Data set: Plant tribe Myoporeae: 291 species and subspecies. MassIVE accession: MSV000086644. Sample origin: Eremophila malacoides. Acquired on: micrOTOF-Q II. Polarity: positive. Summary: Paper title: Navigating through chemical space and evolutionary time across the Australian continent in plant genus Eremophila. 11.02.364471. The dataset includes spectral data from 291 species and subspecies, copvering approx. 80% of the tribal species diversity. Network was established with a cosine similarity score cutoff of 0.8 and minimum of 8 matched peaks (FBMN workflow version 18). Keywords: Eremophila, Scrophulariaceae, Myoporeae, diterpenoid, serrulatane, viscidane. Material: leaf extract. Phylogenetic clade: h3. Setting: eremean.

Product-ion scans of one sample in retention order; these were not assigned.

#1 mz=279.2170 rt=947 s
67.0543 ... 7217
69.0688 ... 930
79.0534 ... 1086
81.0696 ... 10000
82.0728 ... 833
83.0452 ... 370
83.0856 ... 449
93.0661 ... 923
95.0864 ... 7417
96.0891 ... 852
97.0660 ... 442
97.1013 ... 332
107.0830 ... 858
109.0579 ... 325
109.1022 ... 3511
119.0994 ... 345
121.0992 ... 592
123.1156 ... 1567
131.0883 ... 566
135.1185 ... 585
137.1285 ... 611
145.1202 ... 488
149.1262 ... 332

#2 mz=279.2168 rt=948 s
65.0371 ... 693
67.0532 ... 8115
68.0569 ... 564
69.0707 ... 480
79.0532 ... 1912
81.0695 ... 10000
82.0726 ... 823
83.0852 ... 596
85.0227 ... 324
91.0509 ... 790
93.0690 ... 1731
95.0849 ... 8555
96.0904 ... 395
97.1010 ... 389
107.0852 ... 1257
109.0990 ... 2021
119.0869 ... 376
121.1008 ... 1166
123.0786 ... 570
123.1135 ... 1199
131.0856 ... 590
133.0967 ... 505
135.1142 ... 460
137.1293 ... 395
145.0990 ... 356
149.1272 ... 557
151.1615 ... 344
173.1323 ... 875

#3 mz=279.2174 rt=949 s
65.0348 ... 434
67.0539 ... 8501
68.0548 ... 728
69.0694 ... 960
71.0471 ... 514
79.0560 ... 801
81.0693 ... 10000
82.0732 ... 862
83.0869 ... 1095
93.0700 ... 1431
95.0852 ... 9536
96.0975 ... 654
97.1076 ... 538
105.0671 ... 721
107.0845 ... 905
109.1019 ... 2856
110.1033 ... 379
121.0969 ... 630
122.1022 ... 385
123.1134 ... 532
131.0845 ... 642
135.1149 ... 593
137.1320 ... 881
147.1144 ... 453
149.0977 ... 453
149.1273 ... 795
173.1301 ... 410
195.1382 ... 471

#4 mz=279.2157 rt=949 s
65.0394 ... 816
67.0535 ... 10000
69.0703 ... 970
79.0539 ... 1740
81.0694 ... 8750
82.0734 ... 1003
83.0827 ... 468
91.0588 ... 388
93.0712 ... 2281
95.0851 ... 9604
96.0915 ... 582
97.0613 ... 374
105.0689 ... 421
107.0896 ... 723
109.0998 ... 1799
121.1028 ... 1224
123.1179 ... 923
124.1196 ... 669
131.0889 ... 502
133.0988 ... 435
135.1180 ... 555
137.1326 ... 729
145.1051 ... 461
149.0933 ... 589
149.1309 ... 548
159.1125 ... 368
173.1314 ... 515
209.1543 ... 415

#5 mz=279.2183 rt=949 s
65.0380 ... 1379
67.0535 ... 7783
68.0555 ... 686
69.0678 ... 1519
77.0377 ... 518
79.0527 ... 759
81.0696 ... 10000
82.0701 ... 635
83.0899 ... 817
85.0647 ... 708
91.0552 ... 737
93.0702 ... 1620
95.0854 ... 8218
96.0890 ... 789
97.0643 ... 649
107.0872 ... 1029
109.1019 ... 2539
119.0864 ... 1132
121.1033 ... 1445
123.1179 ... 1409
131.0846 ... 518
145.1005 ... 533
149.1299 ... 767
151.1495 ... 547
159.1214 ... 635
161.1411 ... 526
164.1515 ... 598
173.1302 ... 1139

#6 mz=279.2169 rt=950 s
67.0537 ... 9258
68.0668 ... 710
79.0549 ... 1346
81.0705 ... 10000
85.0624 ... 594
91.0549 ... 710
93.0682 ... 1296
95.0860 ... 8193
96.0898 ... 908
97.0898 ... 438
105.0694 ... 421
107.0828 ... 677
108.0903 ... 545
109.1012 ... 2114
110.1078 ... 553
119.0830 ... 562
121.0711 ... 421
121.1017 ... 1148
123.0779 ... 462
123.1164 ... 529
131.0843 ... 817
132.0709 ... 529
133.1012 ... 743
135.1177 ... 413
147.1219 ... 421
149.1299 ... 958
158.1137 ... 487
173.1288 ... 933

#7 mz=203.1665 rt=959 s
67.0537 ... 1855
69.0693 ... 947
77.0381 ... 565
79.0545 ... 1385
81.0695 ... 2563
91.0544 ... 4446
92.0588 ... 356
93.0714 ... 1515
95.0858 ... 2917
103.0541 ... 399
105.0691 ... 10000
106.0728 ... 923
107.0851 ... 1149
109.1014 ... 2036
117.0684 ... 684
119.0850 ... 5347
121.1009 ... 964
123.1150 ... 397
131.0852 ... 562
133.1008 ... 3418
134.1043 ... 587
135.1185 ... 411
145.0991 ... 1320
147.1167 ... 5425
148.1147 ... 514
159.1164 ... 446
160.1236 ... 750
161.1334 ... 1315

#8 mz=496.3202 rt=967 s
104.1066 ... 9106
131.0992 ... 494
184.0714 ... 10000
185.0837 ... 562
190.1265 ... 494
478.3252 ... 785

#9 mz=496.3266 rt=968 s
104.1068 ... 10000
105.1092 ... 587
135.1182 ... 554
184.0734 ... 9932
185.0764 ... 786
258.1090 ... 642

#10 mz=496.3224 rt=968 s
104.1072 ... 7212
184.0747 ... 10000
185.0787 ... 521
314.2617 ... 472
478.3080 ... 627
479.3326 ... 608

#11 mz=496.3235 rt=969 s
86.0947 ... 608
104.1064 ... 5850
184.0727 ... 10000
185.0829 ... 450
313.2675 ... 450
313.3593 ... 395
478.3365 ... 600
479.3655 ... 450

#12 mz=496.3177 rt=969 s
86.0942 ... 657
86.1132 ... 537
104.1067 ... 9678
105.1125 ... 1288
184.0721 ... 10000
184.1905 ... 469
185.0852 ... 640
186.0725 ... 589
313.2466 ... 418
313.3714 ... 461
478.3072 ... 1262

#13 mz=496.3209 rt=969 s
86.0987 ... 489
104.1059 ... 5845
184.0723 ... 10000
185.0740 ... 1040
199.0370 ... 544
478.3343 ... 496
479.4285 ... 406

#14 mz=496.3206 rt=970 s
104.1078 ... 8848
143.0809 ... 430
184.0738 ... 10000
185.0714 ... 1115
478.3258 ... 474
479.3260 ... 641

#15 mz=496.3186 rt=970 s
86.0947 ... 558
104.1063 ... 8979
121.0634 ... 475
184.0734 ... 10000
185.0751 ... 543
240.1184 ... 370
258.1199 ... 784
262.0174 ... 385
478.3200 ... 588
478.3791 ... 800

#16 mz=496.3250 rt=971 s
60.0787 ... 417
86.0947 ... 842
104.1067 ... 8857
105.1106 ... 605
184.0744 ... 10000
185.0755 ... 932
258.1041 ... 425
289.2157 ... 401
478.3218 ... 638

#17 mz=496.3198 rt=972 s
71.0727 ... 491
86.0984 ... 894
104.1069 ... 8672
105.1096 ... 427
184.0744 ... 10000
185.0787 ... 1554
217.1347 ... 443
258.1074 ... 845
313.2812 ... 411
478.3223 ... 1039

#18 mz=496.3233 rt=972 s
86.0939 ... 844
104.1069 ... 8955
105.1074 ... 674
184.0732 ... 10000
185.0828 ... 540
258.1043 ... 352
313.2826 ... 468
478.3435 ... 480

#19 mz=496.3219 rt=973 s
86.0959 ... 640
104.1070 ... 7495
105.1107 ... 693
177.0712 ... 426
184.0752 ... 10000
185.0692 ... 580
185.1059 ... 393
186.0803 ... 327
258.1164 ... 353
274.1163 ... 400
313.2793 ... 506
337.2678 ... 367
377.0826 ... 333
478.3105 ... 806
480.3594 ... 327

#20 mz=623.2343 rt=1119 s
83.0504 ... 450
605.2272 ... 3174
605.4545 ... 372
606.2378 ... 1537
607.2645 ... 493
623.2407 ... 10000

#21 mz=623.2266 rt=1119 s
119.1085 ... 1769
273.2227 ... 1421
545.2900 ... 1972
562.2063 ... 1421
573.2213 ... 2378
605.2292 ... 10000
606.2365 ... 5565
607.2485 ... 1537

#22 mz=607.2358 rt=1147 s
313.3116 ... 10000
548.2443 ... 9621
579.2673 ... 9250

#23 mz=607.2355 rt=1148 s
388.2263 ... 7143
547.2361 ... 7857
579.2520 ... 10000
580.2617 ... 6634

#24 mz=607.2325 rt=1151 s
123.1262 ... 4465
184.0686 ... 5359
519.2485 ... 5717
547.2509 ... 5806
579.2669 ... 10000
605.4785 ... 4732

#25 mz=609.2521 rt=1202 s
241.1990 ... 3816
491.7100 ... 3893
532.2378 ... 4122
591.2645 ... 10000

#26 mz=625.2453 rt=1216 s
537.2786 ... 4955
538.2427 ... 10000
565.2742 ... 7800
566.2054 ... 8715
581.2767 ... 6330
582.3078 ... 5230

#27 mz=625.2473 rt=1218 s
536.3134 ... 3005
538.2540 ... 8262
539.2567 ... 4161
565.2353 ... 10000
566.2586 ... 5201
581.2870 ... 5778
581.3787 ... 4392
582.2661 ... 3525
607.2538 ... 6414

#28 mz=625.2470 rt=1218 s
466.2415 ... 3400
503.2444 ... 3733
538.2592 ... 10000
539.2647 ... 4599
565.2336 ... 8801
566.2394 ... 8733
566.3166 ... 4865
566.3699 ... 3400
581.2784 ... 4131
607.2108 ... 6331
607.2703 ... 3932
608.2739 ... 4666

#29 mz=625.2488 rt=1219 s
493.3365 ... 3808
538.2712 ... 10000
539.2618 ... 3121
565.2523 ... 5275
566.2458 ... 5322
581.2931 ... 2981
582.3148 ... 2569
602.9166 ... 2706
607.2520 ... 3853
608.2601 ... 4815

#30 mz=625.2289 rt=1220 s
122.1113 ... 3906
311.1501 ... 3309
537.2386 ... 3309
538.2527 ... 9729
565.2424 ... 10000
565.3191 ... 3443
566.2578 ... 6092
567.2215 ... 3309
607.2643 ... 3244
607.5941 ... 3641
608.3322 ... 3706
